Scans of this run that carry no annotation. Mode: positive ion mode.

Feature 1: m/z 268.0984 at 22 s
strong (>30%): 136.062 197.056
medium (5-30%): 84.081 137.046 140.071 208.072
weak (<5%): 130.086 137.066 250.082

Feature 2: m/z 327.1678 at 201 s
strong (>30%): 202.084 327.168
medium (5-30%): 203.088
weak (<5%): 147.066 184.073

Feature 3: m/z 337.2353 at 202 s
strong (>30%): 69.070 81.070 84.081 85.029 93.070 95.086 105.070 107.086 109.101 119.086 121.101 123.117 124.076 133.101 135.080 135.117 137.096 139.112 147.117 165.091 181.073 194.082 206.082 224.091 274.217 292.227 301.215 319.228

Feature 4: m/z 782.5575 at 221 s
strong (>30%): 355.263 356.267 373.274
medium (5-30%): 213.164 337.252 374.277
weak (<5%): 159.117 241.195

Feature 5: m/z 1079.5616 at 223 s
strong (>30%): 343.165 466.232 591.317
medium (5-30%): 299.139 344.169 464.218 465.223 467.238 589.302 590.305 592.320

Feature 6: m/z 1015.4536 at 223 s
strong (>30%): 355.263 413.266
medium (5-30%): 356.266 373.274 374.277 411.220 429.234 447.242 527.199
weak (<5%): 357.271 431.275 528.201

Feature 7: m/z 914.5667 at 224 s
strong (>30%): 355.263 373.274
medium (5-30%): 337.252 356.267 374.277 391.284 408.311
weak (<5%): 159.117 213.164

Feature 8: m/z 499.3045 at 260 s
strong (>30%): 81.070 95.086 105.070 107.086 109.101 119.086 121.101 133.101 135.117 145.101 147.117 157.101 159.117 161.133 162.055 173.133 175.148 187.148 191.143 201.128 203.143 215.143 219.138 435.290 453.303 463.285 481.295
medium (5-30%): 217.159

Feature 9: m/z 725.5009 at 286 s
strong (>30%): 335.219 413.267
medium (5-30%): 336.223 414.269

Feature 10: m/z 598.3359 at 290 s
strong (>30%): 162.055 190.050 208.060
medium (5-30%): 146.060 163.058 209.064 355.263 356.267
weak (<5%): 191.053

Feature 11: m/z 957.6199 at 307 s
strong (>30%): 501.294
medium (5-30%): 89.060 133.086 487.338 501.356 502.294
weak (<5%): 73.919 197.903 235.270 282.771

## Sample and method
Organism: Mus musculus
Mass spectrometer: Q Exactive
Preparation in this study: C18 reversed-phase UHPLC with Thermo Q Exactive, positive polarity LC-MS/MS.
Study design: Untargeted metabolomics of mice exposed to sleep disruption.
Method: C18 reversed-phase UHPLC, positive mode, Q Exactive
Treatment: sleep disruption (group not specified)
Strain: C57BL/6N
Dataset: ONR MouseStudy
